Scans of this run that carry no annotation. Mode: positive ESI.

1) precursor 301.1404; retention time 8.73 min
240.2327: 2 / 259.0642: 1 / 301.1431: 100

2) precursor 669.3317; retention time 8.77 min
181.0262: 17 / 189.0314: 3 / 227.0471: 3 / 245.0940: 8 / 283.1094: 12 /
313.1201: 29 / 339.1721: 3 / 353.1880: 3 / 369.1827: 100 / 383.1980: 4 /
501.1438: 4 / 557.2065: 54 / 613.2687: 100 / 669.3315: 50

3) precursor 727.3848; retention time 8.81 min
164.8475: 13 / 301.1852: 15 / 414.8796: 14 / 421.3188: 15 / 433.7560: 18 /
449.4074: 11 / 470.0508: 13 / 471.2064: 12 / 503.4418: 9 / 514.5493: 12 /
543.5231: 11 / 546.4641: 14 / 547.3209: 23 / 553.1190: 10 / 582.1724: 10 /
607.3575: 54 / 609.3725: 12 / 611.4759: 13 / 613.3810: 11 / 624.2384: 11 /
627.1995: 12 / 633.2776: 9 / 641.3057: 12 / 642.2416: 34 / 645.3337: 11 /
653.3188: 32 / 657.2693: 14 / 664.1146: 11 / 666.7919: 15 / 667.6017: 50 /
668.7562: 34 / 669.4275: 100 / 691.1779: 29 / 693.4392: 10 / 709.1873: 96 /
710.3356: 29

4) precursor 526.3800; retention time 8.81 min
104.1068: 4 / 133.0859: 2 / 184.0734: 100 / 185.0770: 41 / 186.0778: 27 /
470.1213: 4 / 508.3661: 4 / 526.3774: 7

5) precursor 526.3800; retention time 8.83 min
184.0449: 65 / 185.0527: 35 / 186.0491: 20 / 327.3195: 7 / 470.1591: 5 /
506.3607: 4 / 508.3711: 100 / 509.3789: 21

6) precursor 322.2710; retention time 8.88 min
95.0212: 14 / 110.1445: 10 / 123.0986: 16 / 136.0080: 27 / 137.9214: 10 /
143.0226: 22 / 148.1906: 5 / 150.0114: 20 / 169.0179: 7 / 171.1884: 12 /
175.1796: 9 / 175.9710: 8 / 177.1366: 17 / 190.1487: 32 / 191.1029: 12 /
196.0965: 11 / 198.1055: 33 / 204.1866: 6 / 220.1801: 25 / 228.8681: 8 /
237.1212: 8 / 248.0301: 9 / 251.1868: 7 / 252.3150: 15 / 258.1310: 19 /
262.1084: 30 / 262.9829: 17 / 275.3230: 7 / 276.2108: 22 / 278.1231: 20 /
286.3559: 33 / 287.0361: 20 / 288.0403: 12 / 295.0324: 28 / 304.3249: 97 /
305.1165: 100

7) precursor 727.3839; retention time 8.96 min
184.0060: 21 / 309.2125: 19 / 322.1882: 12 / 327.2646: 22 / 343.1698: 12 /
371.2877: 12 / 409.1647: 16 / 427.2722: 12 / 449.4778: 15 / 459.2329: 15 /
461.1139: 14 / 477.1111: 13 / 538.4163: 14 / 591.0775: 31 / 597.4882: 37 /
605.8058: 20 / 607.3356: 38 / 609.3108: 18 / 611.3792: 27 / 642.1467: 100 /
643.0955: 23 / 645.2545: 12 / 652.5964: 14 / 654.3672: 35 / 664.2566: 17 /
667.2933: 53 / 668.6203: 49 / 669.3641: 91 / 670.4836: 14 / 689.4340: 12 /
691.3486: 24 / 708.6610: 30 / 709.6616: 34 / 710.5391: 34 / 717.8510: 15 /
718.8938: 17

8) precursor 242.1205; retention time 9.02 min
57.0048: 2 / 80.9684: 4 / 84.0774: 9 / 108.9843: 4 / 121.9717: 7 /
127.1269: 9 / 128.1293: 12 / 131.1306: 2 / 136.0276: 5 / 137.1715: 12 /
141.9668: 4 / 155.0055: 5 / 159.0208: 3 / 160.2096: 11 / 166.1834: 10 /
168.1067: 10 / 169.1381: 18 / 170.1530: 5 / 182.1230: 99 / 183.1653: 23 /
186.1939: 5 / 191.1955: 5 / 195.0848: 8 / 197.0864: 33 / 198.1237: 7 /
199.0664: 11 / 200.0424: 24 / 201.0981: 2 / 206.0822: 4 / 207.0911: 11 /
214.1725: 22 / 222.1203: 7 / 223.1204: 8 / 224.0990: 100 / 225.0669: 41 /
226.1365: 4

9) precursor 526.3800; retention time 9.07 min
104.1068: 43 / 105.1101: 14 / 184.0733: 100 / 185.0770: 35 / 186.0778: 24 /
343.3111: 2 / 508.3668: 12 / 526.3771: 32

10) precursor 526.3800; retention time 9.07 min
184.0367: 24 / 185.0470: 9 / 186.0343: 6 / 506.4016: 4 / 507.4024: 29 /
508.3619: 100

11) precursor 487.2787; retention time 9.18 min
146.9011: 77 / 341.2900: 100 / 363.2489: 14 / 443.2255: 26 / 451.3678: 3 /
469.2679: 26

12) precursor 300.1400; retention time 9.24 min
109.1058: 2 / 123.0451: 3 / 137.1614: 3 / 151.0035: 3 / 167.9853: 5 /
169.1194: 3 / 175.0246: 14 / 199.0387: 3 / 202.1284: 3 / 211.1525: 3 /
214.9428: 6 / 216.2555: 3 / 225.2640: 3 / 240.0416: 10 / 242.1577: 3 /
254.2301: 8 / 258.0728: 5 / 259.0113: 3 / 270.1265: 5 / 272.3334: 2 /
276.8994: 3 / 282.1996: 29 / 283.1705: 100

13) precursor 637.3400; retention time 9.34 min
147.1168: 2 / 165.0312: 18 / 229.0987: 3 / 239.0834: 2 / 241.0626: 9 /
297.1249: 13 / 337.0234: 7 / 353.1876: 100 / 393.0865: 18 / 469.1151: 4 /
525.1692: 25 / 525.2324: 15 / 581.2232: 49 / 581.2955: 53 / 637.3444: 69

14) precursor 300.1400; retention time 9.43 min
92.8962: 4 / 98.1145: 2 / 101.1032: 6 / 122.0749: 7 / 128.0522: 10 /
147.0619: 4 / 156.1055: 3 / 158.1869: 3 / 188.0547: 2 / 238.1139: 3 /
240.1967: 12 / 243.0684: 2 / 247.2453: 4 / 258.2581: 4 / 259.1777: 5 /
264.2993: 2 / 282.2748: 32 / 283.2233: 100

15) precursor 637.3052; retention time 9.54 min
306.8994: 2 / 314.9420: 2 / 336.9561: 21 / 363.0655: 5 / 393.0103: 64 /
412.9655: 7 / 449.0490: 5 / 469.0444: 13 / 525.0718: 21 / 581.1447: 100

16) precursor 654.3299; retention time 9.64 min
99.0260: 3 / 329.0972: 8 / 330.1002: 6 / 353.0023: 2 / 386.1620: 2 /
393.0842: 2 / 409.0629: 10 / 410.0669: 7 / 486.0981: 3 / 541.1578: 12 /
542.1611: 46 / 597.2189: 13 / 598.2234: 100 / 637.3063: 43

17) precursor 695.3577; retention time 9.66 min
177.1953: 6 / 184.0372: 22 / 274.8988: 7 / 318.9362: 7 / 363.0123: 8 /
367.9400: 7 / 393.3021: 13 / 417.3798: 11 / 421.4871: 6 / 457.1675: 20 /
493.3169: 7 / 507.3763: 8 / 519.4198: 9 / 546.4664: 11 / 565.2123: 17 /
577.7027: 10 / 598.6597: 9 / 601.1874: 11 / 601.9313: 10 / 603.5823: 7 /
611.1625: 10 / 613.5825: 9 / 620.7684: 9 / 621.4097: 28 / 632.1501: 13 /
633.3931: 13 / 635.1976: 13 / 637.3489: 23 / 639.2744: 10 / 649.5471: 11 /
653.1525: 9 / 659.1274: 15 / 663.4891: 17 / 676.4081: 41 / 677.4573: 100 /
678.5104: 35

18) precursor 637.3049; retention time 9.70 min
306.9154: 2 / 337.0388: 8 / 363.1983: 2 / 393.0686: 26 / 413.1288: 3 /
449.1888: 3 / 469.1955: 7 / 525.1737: 10 / 577.3272: 2 / 581.2298: 100 /
619.3455: 3

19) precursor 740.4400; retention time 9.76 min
184.0736: 32 / 205.1165: 3 / 205.1348: 3 / 309.2774: 5 / 369.1829: 100 /
429.2587: 3 / 447.1700: 29 / 553.7361: 3 / 579.2183: 3 / 621.3114: 6 /
653.3394: 8

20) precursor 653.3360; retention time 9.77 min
147.1169: 4 / 181.0262: 28 / 267.1514: 3 / 311.1413: 2 / 353.1895: 2 /
369.1828: 100 / 391.1072: 2 / 409.0630: 2 / 447.1697: 31 / 541.1577: 8 /
597.2176: 13 / 621.3117: 6 / 653.3416: 12

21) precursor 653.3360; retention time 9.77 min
369.1268: 100 / 447.1104: 27 / 597.1599: 28 / 621.2674: 2

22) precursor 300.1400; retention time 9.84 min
106.0240: 3 / 112.9702: 3 / 115.0147: 3 / 119.0402: 3 / 133.9392: 3 /
151.8763: 3 / 153.0000: 2 / 164.8987: 4 / 168.1272: 3 / 169.1658: 4 /
194.1076: 2 / 210.2494: 5 / 212.0843: 4 / 214.7933: 4 / 222.9041: 6 /
236.9904: 6 / 240.1765: 20 / 242.2578: 9 / 252.1851: 12 / 254.1385: 12 /
258.0893: 5 / 259.1294: 3 / 264.1958: 4 / 265.2000: 13 / 268.2390: 2 /
282.2014: 19 / 283.1476: 100

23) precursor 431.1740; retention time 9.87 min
160.9902: 82 / 165.1088: 5 / 179.1044: 16 / 215.1231: 3 / 225.0000: 40 /
243.0872: 6 / 255.1881: 6 / 271.2375: 3 / 279.1776: 6 / 281.0356: 3 /
311.1756: 8 / 319.0873: 38 / 320.9218: 3 / 335.1872: 25 / 357.1082: 5 /
375.1215: 100 / 413.1937: 6

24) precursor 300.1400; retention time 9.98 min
85.0588: 17 / 96.9465: 9 / 98.0200: 3 / 112.1048: 5 / 123.9651: 8 /
127.0976: 3 / 134.0381: 3 / 139.0988: 6 / 140.0079: 8 / 156.0707: 3 /
165.0329: 3 / 193.1055: 7 / 194.2303: 4 / 204.1907: 4 / 222.1267: 2 /
223.2537: 7 / 230.2801: 4 / 236.2720: 3 / 240.2524: 11 / 252.2621: 5 /
254.1894: 18 / 258.2224: 16 / 259.1140: 13 / 264.2810: 6 / 264.9909: 5 /
274.8759: 7 / 283.2577: 100 / 283.9610: 20

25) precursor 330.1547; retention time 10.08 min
99.0170: 4 / 108.0084: 3 / 121.0900: 3 / 137.0259: 3 / 140.1579: 3 /
145.0323: 8 / 165.0547: 4 / 166.0844: 4 / 169.1163: 3 / 181.0784: 4 /
184.2313: 2 / 186.0934: 39 / 188.1733: 3 / 197.9389: 4 / 207.1340: 100 /
253.0861: 4 / 254.1984: 11 / 255.1812: 6 / 256.1264: 7 / 258.0577: 15 /
268.2369: 33 / 270.1364: 11 / 272.3129: 10 / 284.2229: 7 / 285.2936: 3 /
286.3347: 3 / 287.3309: 3 / 287.9650: 5 / 288.9274: 6 / 290.9229: 2 /
295.2434: 14 / 298.2915: 16 / 302.2592: 3 / 312.3817: 26 / 313.2413: 29 /
315.3366: 4

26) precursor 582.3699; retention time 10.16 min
375.1223: 54 / 431.1596: 100 / 470.2456: 11 / 486.5301: 4 / 487.2683: 47 /
525.6414: 3 / 526.2719: 75

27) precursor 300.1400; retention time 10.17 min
99.9829: 7 / 105.9496: 3 / 113.1515: 9 / 114.1269: 3 / 154.0357: 5 /
164.9144: 8 / 168.0361: 19 / 195.1826: 5 / 196.1570: 5 / 197.1037: 4 /
199.1010: 3 / 205.2246: 4 / 211.2234: 2 / 222.1447: 2 / 239.9674: 5 /
242.1804: 11 / 258.1786: 2 / 259.0166: 3 / 260.1837: 2 / 265.2973: 14 /
269.8745: 6 / 272.1723: 8 / 282.1621: 35 / 283.2339: 100 / 283.9095: 4

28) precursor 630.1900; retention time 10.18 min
223.1122: 34 / 224.1511: 14 / 225.0028: 18 / 354.8184: 12 / 355.7807: 10 /
356.9864: 33 / 371.0770: 29 / 372.1780: 14 / 373.1668: 100 / 393.3338: 12 /
394.2656: 16 / 445.1775: 10 / 447.1082: 33 / 469.1111: 9 / 494.2458: 12 /
495.1792: 21 / 509.0403: 9 / 510.4411: 15 / 523.5040: 10 / 544.9804: 38 /
548.2920: 10 / 555.5201: 9 / 566.8483: 11 / 569.0251: 15 / 570.0074: 17 /
572.2210: 30 / 573.1644: 10 / 575.5330: 11 / 584.1655: 13 / 585.4855: 11 /
586.8021: 19 / 594.1956: 23 / 595.2189: 45 / 611.5146: 35 / 612.5148: 91 /
613.5839: 29

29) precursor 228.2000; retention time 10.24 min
95.0234: 3 / 97.0753: 3 / 109.0516: 4 / 129.0354: 2 / 151.0849: 3 /
175.1292: 41 / 193.1170: 97 / 210.2505: 19 / 211.1485: 100

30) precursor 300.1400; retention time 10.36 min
76.9477: 3 / 140.0076: 7 / 148.8545: 5 / 150.1573: 2 / 151.0777: 2 /
155.0933: 6 / 164.0645: 15 / 168.1962: 12 / 170.1714: 3 / 175.0896: 4 /
181.1434: 15 / 182.1744: 7 / 195.8919: 5 / 205.1789: 16 / 216.2666: 4 /
219.1022: 19 / 230.1941: 3 / 240.0839: 15 / 241.2124: 11 / 242.1635: 5 /
244.2144: 4 / 282.2551: 30 / 283.2309: 100

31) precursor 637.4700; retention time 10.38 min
221.1798: 3 / 273.7549: 4 / 295.6773: 3 / 309.2296: 3 / 333.7572: 3 /
341.2793: 5 / 355.8882: 8 / 377.8185: 7 / 385.3888: 5 / 399.6761: 5 /
494.1129: 4 / 502.8780: 19 / 552.1639: 2 / 581.1593: 18 / 585.0665: 5 /
607.0574: 7 / 619.4706: 4 / 620.5505: 7 / 628.9989: 100

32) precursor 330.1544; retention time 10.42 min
123.0270: 3 / 124.0213: 4 / 125.0702: 4 / 136.9851: 2 / 138.1086: 4 /
142.1221: 3 / 145.0394: 11 / 169.0214: 6 / 181.1357: 3 / 182.1582: 3 /
183.0860: 4 / 184.0589: 4 / 186.0950: 29 / 187.0591: 4 / 198.1067: 2 /
202.0624: 3 / 207.0387: 100 / 241.2979: 2 / 253.2002: 4 / 254.0884: 4 /
254.9612: 5 / 256.0445: 10 / 258.1328: 10 / 267.0143: 6 / 268.2441: 27 /
269.2564: 8 / 270.0938: 6 / 271.1371: 3 / 272.1804: 13 / 283.2257: 6 /
288.0001: 6 / 295.1457: 4 / 298.3430: 4 / 311.9473: 29 / 313.1000: 24

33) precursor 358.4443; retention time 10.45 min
124.0264: 12 / 137.0190: 13 / 138.9825: 10 / 152.0091: 16 / 177.0437: 6 /
183.0095: 10 / 191.1062: 14 / 197.1454: 19 / 210.2248: 14 / 214.0752: 20 /
226.1914: 13 / 227.1468: 26 / 239.0620: 8 / 240.1298: 12 / 246.2057: 10 /
254.1495: 8 / 256.0293: 14 / 263.7066: 7 / 270.1497: 27 / 273.2281: 5 /
288.2760: 6 / 297.1422: 20 / 298.3170: 24 / 299.2253: 21 / 300.2050: 25 /
301.0692: 23 / 303.0813: 9 / 320.9420: 10 / 323.0149: 28 / 340.1598: 100 /
341.2467: 66 / 342.2473: 5

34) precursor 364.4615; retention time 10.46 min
109.0579: 11 / 122.8826: 22 / 136.0659: 5 / 140.0676: 8 / 165.0486: 16 /
173.9978: 5 / 180.1405: 9 / 185.0117: 6 / 190.1165: 8 / 194.1727: 9 /
196.1070: 6 / 221.0898: 5 / 234.2211: 5 / 238.1115: 6 / 249.1503: 8 /
252.2415: 5 / 276.1400: 7 / 277.1402: 17 / 279.9094: 8 / 284.8154: 5 /
301.1790: 12 / 302.2965: 11 / 304.3124: 19 / 305.1230: 20 / 306.2594: 16 /
307.1131: 23 / 308.1849: 21 / 319.2140: 6 / 320.2809: 7 / 321.2073: 7 /
327.9888: 11 / 333.1874: 10 / 335.8985: 5 / 346.1373: 100 / 347.3396: 78 /
355.9316: 16

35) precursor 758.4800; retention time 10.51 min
184.1045: 9 / 281.1267: 15 / 283.2065: 6 / 341.1240: 2 / 416.3975: 2 /
418.2150: 2 / 429.0829: 6 / 474.5524: 2 / 477.3883: 3 / 503.1182: 10 /
575.4500: 10 / 617.5474: 2 / 628.5761: 3 / 642.3973: 2 / 670.1203: 3 /
672.7329: 5 / 681.6522: 4 / 684.3403: 4 / 695.3882: 5 / 699.2888: 100 /
699.9358: 43 / 701.0134: 10 / 702.4354: 3 / 714.5316: 3 / 722.4476: 4 /
724.4987: 2 / 739.9603: 9 / 740.7780: 12 / 741.4537: 8

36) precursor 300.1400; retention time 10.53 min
101.0484: 2 / 107.1038: 7 / 114.0039: 7 / 127.9642: 6 / 133.1532: 3 /
137.0909: 7 / 147.1311: 3 / 151.0161: 12 / 152.0671: 2 / 162.1527: 6 /
164.2102: 5 / 167.0439: 4 / 209.9899: 3 / 213.9981: 7 / 226.9201: 11 /
235.0539: 10 / 240.1047: 15 / 242.1686: 7 / 245.0868: 8 / 250.2073: 4 /
254.1537: 5 / 258.1673: 32 / 264.3078: 15 / 271.2117: 6 / 282.2815: 79 /
283.1402: 100

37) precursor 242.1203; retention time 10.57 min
99.0843: 4 / 109.0458: 2 / 110.1449: 9 / 112.0852: 4 / 123.9507: 7 /
127.9778: 3 / 149.1127: 5 / 153.1430: 8 / 154.1036: 8 / 155.1764: 4 /
156.1772: 4 / 167.1031: 5 / 168.1742: 6 / 169.1290: 2 / 171.0192: 3 /
171.9691: 4 / 174.1878: 2 / 181.0939: 12 / 182.0114: 57 / 183.1221: 22 /
184.1992: 6 / 193.2038: 2 / 196.1058: 3 / 197.0556: 4 / 200.1426: 25 /
204.0303: 3 / 206.0731: 21 / 207.2580: 9 / 212.9887: 4 / 214.2311: 13 /
223.2424: 7 / 224.0793: 100 / 225.1818: 42

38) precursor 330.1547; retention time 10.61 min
108.0086: 4 / 124.9938: 2 / 137.0354: 6 / 145.0219: 6 / 165.1003: 3 /
169.0974: 4 / 183.0866: 6 / 184.2166: 3 / 185.9677: 24 / 187.1020: 5 /
207.0244: 100 / 209.0174: 3 / 211.1854: 3 / 213.2506: 4 / 221.1068: 2 /
230.1070: 3 / 239.1934: 2 / 246.1942: 2 / 249.2371: 2 / 252.8785: 5 /
254.1794: 3 / 255.1081: 10 / 256.2299: 4 / 257.1627: 2 / 258.0666: 3 /
267.1438: 3 / 268.2845: 23 / 269.1510: 13 / 270.0974: 9 / 271.2484: 3 /
272.2235: 10 / 274.2855: 4 / 295.3198: 3 / 311.2740: 10 / 312.2038: 24 /
313.1956: 20

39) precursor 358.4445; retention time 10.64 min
119.1243: 4 / 122.8749: 5 / 135.9143: 4 / 214.0902: 9 / 229.9236: 9 /
239.9259: 5 / 250.9324: 5 / 267.9685: 12 / 269.9664: 29 / 283.2617: 5 /
295.3664: 5 / 318.8565: 100 / 328.8518: 55 / 349.8828: 5

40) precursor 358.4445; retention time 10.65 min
102.1177: 11 / 122.0188: 22 / 123.0319: 14 / 128.1684: 11 / 130.0948: 20 /
136.9682: 19 / 171.0867: 11 / 181.1322: 15 / 183.1884: 13 / 197.0274: 16 /
210.1902: 14 / 219.1478: 10 / 226.0445: 10 / 227.0486: 14 / 238.2963: 10 /
266.2573: 23 / 268.0915: 22 / 270.2431: 18 / 271.0667: 14 / 273.1571: 11 /
283.2812: 15 / 285.1018: 24 / 288.1790: 20 / 292.1704: 12 / 295.2080: 15 /
301.2857: 14 / 305.2583: 12 / 312.0125: 14 / 313.8921: 23 / 316.9323: 21 /
317.7797: 16 / 322.1414: 25 / 323.1310: 23 / 340.2244: 88 / 341.1813: 100 /
342.0956: 11

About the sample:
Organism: Homo sapiens
Mass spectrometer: LTQ Velos ETD
Preparation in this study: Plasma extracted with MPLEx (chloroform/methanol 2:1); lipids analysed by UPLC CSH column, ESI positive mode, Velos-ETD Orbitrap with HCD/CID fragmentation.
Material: blood plasma
Clinical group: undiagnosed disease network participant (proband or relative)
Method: LC-MS/MS lipidomics, positive mode
Data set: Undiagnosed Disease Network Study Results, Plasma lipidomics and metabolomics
